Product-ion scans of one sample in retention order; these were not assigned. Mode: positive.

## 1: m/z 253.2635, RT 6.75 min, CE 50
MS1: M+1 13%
75.9093 3489, 123.1652 3765, 168.8480 4041, 253.2646 10000

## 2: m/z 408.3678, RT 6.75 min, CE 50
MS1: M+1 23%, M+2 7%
51.9413 8096, 99.9943 7964, 114.8862 10000, 187.1950 8608

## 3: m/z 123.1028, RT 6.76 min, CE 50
59.0676 1562, 76.0941 10000, 123.1032 471

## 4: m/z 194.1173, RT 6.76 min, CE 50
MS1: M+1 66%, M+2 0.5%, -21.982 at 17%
58.0652 2290, 107.0495 3271, 135.0439 10000, 194.1177 6450

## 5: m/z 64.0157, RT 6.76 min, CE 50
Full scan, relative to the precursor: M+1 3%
40.3003 8257, 40.4167 9448, 40.6418 9502, 40.9728 6450, 41.8749 7812, 42.3793 7959, 42.4974 10000, 42.5049 8447, 43.1252 8481, 43.4944 7871, 44.9058 8828, 48.2289 8301, 52.2116 9175, 52.4387 9268, 52.9671 6479, 53.1770 7773, 53.6429 7939, 56.9950 6958, 57.5272 7949, 57.9493 8408, 59.4865 8887

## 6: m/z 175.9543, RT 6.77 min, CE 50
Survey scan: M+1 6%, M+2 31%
42.9221 8999, 43.1141 9849, 48.1991 8608, 68.4154 9146, 79.3984 8501, 94.3807 10000, 113.8743 9233

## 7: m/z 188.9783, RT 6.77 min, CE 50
56.2600 9702, 70.9059 10000

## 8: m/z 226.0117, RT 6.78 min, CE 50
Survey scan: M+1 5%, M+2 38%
60.6689 9160, 76.3913 9243, 124.1558 7734, 124.5812 10000

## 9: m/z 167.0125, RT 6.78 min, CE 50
84.9598 10000, 102.8967 7723, 115.9954 8119, 119.1011 8136, 132.0853 7282, 132.1187 8951

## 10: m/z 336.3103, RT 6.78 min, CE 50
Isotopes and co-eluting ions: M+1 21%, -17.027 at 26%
100.5344 10000, 177.5504 7246

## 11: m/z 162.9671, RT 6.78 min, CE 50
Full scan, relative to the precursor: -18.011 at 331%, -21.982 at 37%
51.6463 8164, 58.1989 9199, 59.6014 7505, 90.1866 10000, 119.1929 9565

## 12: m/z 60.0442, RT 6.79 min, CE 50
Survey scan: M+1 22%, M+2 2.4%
42.0337 173, 43.0178 3589, 60.0443 10000

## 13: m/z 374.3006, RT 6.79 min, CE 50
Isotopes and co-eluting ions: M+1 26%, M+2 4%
145.4366 10000, 158.8025 9561

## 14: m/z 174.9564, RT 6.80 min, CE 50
46.6065 8672, 53.3348 10000, 56.0489 7236, 67.3389 7910, 76.8945 8853, 88.9832 7578, 94.4499 9561, 149.7212 9229

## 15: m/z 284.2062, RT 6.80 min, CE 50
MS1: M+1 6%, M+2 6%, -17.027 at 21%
50.6814 8384, 57.1202 7661, 62.3653 8335, 96.1416 8584, 229.6100 10000

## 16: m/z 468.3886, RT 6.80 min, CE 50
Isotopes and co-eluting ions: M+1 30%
56.7966 8564, 62.2503 10000, 101.6458 8296

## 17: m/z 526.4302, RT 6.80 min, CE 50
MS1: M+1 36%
67.8151 8188, 212.5018 8291, 228.6449 10000, 272.5959 8247, 289.6384 7915

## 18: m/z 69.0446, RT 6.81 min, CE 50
69.0447 10000

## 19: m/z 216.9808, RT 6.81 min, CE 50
66.5136 9155, 89.4637 9017, 94.2110 10000, 165.5969 9591

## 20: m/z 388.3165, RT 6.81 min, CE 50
153.9694 10000, 165.0731 8911, 192.9692 8979, 225.9534 8213, 318.6949 8657

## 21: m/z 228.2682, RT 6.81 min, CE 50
137.5732 6328, 228.2702 10000

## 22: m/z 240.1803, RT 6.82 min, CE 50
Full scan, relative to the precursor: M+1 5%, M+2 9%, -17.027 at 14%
64.0291 8135, 75.9428 6880, 119.1157 7490, 152.9277 10000

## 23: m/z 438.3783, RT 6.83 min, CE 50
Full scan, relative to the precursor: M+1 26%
61.1600 7900, 65.9545 7505, 77.8724 7324, 89.0604 10000, 148.6773 8477

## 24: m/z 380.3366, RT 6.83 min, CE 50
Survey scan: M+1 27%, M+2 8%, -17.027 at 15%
62.0112 6924, 86.4187 8359, 104.6039 7861, 119.5149 9312, 129.1117 6978, 357.4698 8188, 373.5399 10000

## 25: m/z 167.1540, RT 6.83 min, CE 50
84.9598 5435, 167.1545 10000

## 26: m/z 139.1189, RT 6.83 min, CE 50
70.0649 668, 70.9114 526, 92.1105 1635, 98.0964 758, 121.0397 765, 126.1606 548, 139.1228 10000

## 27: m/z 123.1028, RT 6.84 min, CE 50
59.0676 1360, 76.0941 10000, 123.1029 474

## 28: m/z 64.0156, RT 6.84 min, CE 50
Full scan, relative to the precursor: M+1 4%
41.3525 9155, 48.6144 10000, 58.4540 8164, 59.0312 8472

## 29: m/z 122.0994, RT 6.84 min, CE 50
75.0907 10000, 76.0945 2815, 84.0275 2467, 92.0241 2262, 122.0965 7847

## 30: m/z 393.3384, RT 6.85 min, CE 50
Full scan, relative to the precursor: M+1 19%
107.9681 1951, 151.9399 2200, 251.1662 2625, 322.2548 10000

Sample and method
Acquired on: Thermo Orbitrap Exploris 240
This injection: run type: blank
Title: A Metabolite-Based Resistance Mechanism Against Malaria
